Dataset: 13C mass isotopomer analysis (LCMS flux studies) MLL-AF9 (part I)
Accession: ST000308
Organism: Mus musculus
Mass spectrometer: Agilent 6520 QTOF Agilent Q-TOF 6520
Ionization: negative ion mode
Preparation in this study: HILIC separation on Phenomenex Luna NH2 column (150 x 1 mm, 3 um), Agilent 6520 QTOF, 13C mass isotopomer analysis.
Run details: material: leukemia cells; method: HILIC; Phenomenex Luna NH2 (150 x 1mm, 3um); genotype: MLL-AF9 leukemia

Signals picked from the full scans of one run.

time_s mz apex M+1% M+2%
147 256.061 1.4e3 - -
148 670.423 3.2e3 42 38
148 305.080 2.9e3 - -
148 766.531 2.3e3 55 -
148 791.596 2.0e3 - -
148 777.566 1.4e3 - -
148 854.558 1.4e3 - -
149 792.577 2.8e3 54 -
149 489.277 2.4e3 37 -
149 619.426 1.9e3 - -
149 786.534 1.2e3 - -
150 111.019 4.7e3 - -
150 642.425 2.4e3 45 43
150 674.499 2.4e3 - -
150 618.391 2.0e3 - -
150 365.248 2.0e3 - -
152 675.496 2.9e3 - -
152 473.280 2.4e3 36 -
152 849.649 2.4e3 - -
152 208.933 1.8e3 - -
152 835.569 1.8e3 - -
152 825.566 1.6e3 - -
152 280.981 1.4e3 - -
152 676.508 1.4e3 - -
152 418.171 1.2e3 - -
153 673.480 4.3e3 - -
153 784.515 3.5e3 - -
153 572.383 1.9e3 - -
153 881.503 1.4e3 - -
153 567.280 1.2e3 - -
154 321.209 4.7e3 - -
154 776.555 3.0e3 - -
154 351.221 2.6e3 - -
154 335.224 2.5e3 - -
154 744.546 2.1e3 35 -
154 729.558 1.9e3 - -
154 771.486 1.9e3 - -
154 798.547 1.7e3 - -
154 649.467 1.5e3 - -
154 850.601 1.3e3 - -
154 257.923 1.3e3 - -
154 624.416 1.3e3 - -
155 337.205 4.1e3 26 -
155 381.234 2.8e3 28 -
155 154.946 1.4e3 - -
155 616.406 1.3e3 - -
156 232.924 2.4e3 - -
156 506.289 1.8e3 - -
156 831.286 1.2e3 - -
157 504.271 4.4e3 31 -
157 770.495 3.3e3 - -
157 685.439 1.9e3 - -
157 807.544 1.3e3 - -
157 618.402 1.2e3 - -
158 835.531 2.7e3 - -
158 772.520 2.7e3 - -
158 686.439 1.9e3 - -
158 323.189 1.3e3 - -
159 309.173 4.6e3 - -
159 785.516 2.1e3 - -
159 289.060 1.7e3 - -
159 250.142 1.6e3 - -
159 404.151 1.3e3 - -
160 684.437 4.1e3 - -
160 353.206 4.0e3 27 -
160 836.555 2.8e3 68 61
160 815.487 2.3e3 - -
160 771.500 1.5e3 - -
160 858.564 1.2e3 - -
161 710.457 2.3e3 52 57
161 349.201 2.0e3 - -
161 708.485 1.6e3 - -
161 249.974 1.5e3 - -
161 773.519 1.2e3 - -
162 258.920 4.1e3 - -
162 417.207 3.1e3 - -
162 786.522 2.0e3 - -
162 850.618 1.5e3 - -
163 466.151 1.4e3 - -
163 813.538 1.4e3 - -
164 787.518 2.6e3 65 -
164 825.578 2.5e3 - -
164 877.612 2.1e3 54 46
164 583.265 1.4e3 - -
164 760.503 1.3e3 - -
165 761.504 1.7e3 - -
165 330.917 1.7e3 - -
165 383.144 1.2e3 - -
166 569.251 2.8e3 37 -
166 526.290 2.5e3 41 -
166 472.344 1.3e3 - -
167 765.472 2.8e3 - -
167 736.472 2.5e3 46 -
167 806.546 2.0e3 - -
167 809.531 1.6e3 - -
167 738.484 1.2e3 - -
168 303.230 2.4e3 - -
168 304.064 2.3e3 - -
168 406.260 2.1e3 42 -
168 251.132 1.7e3 - -
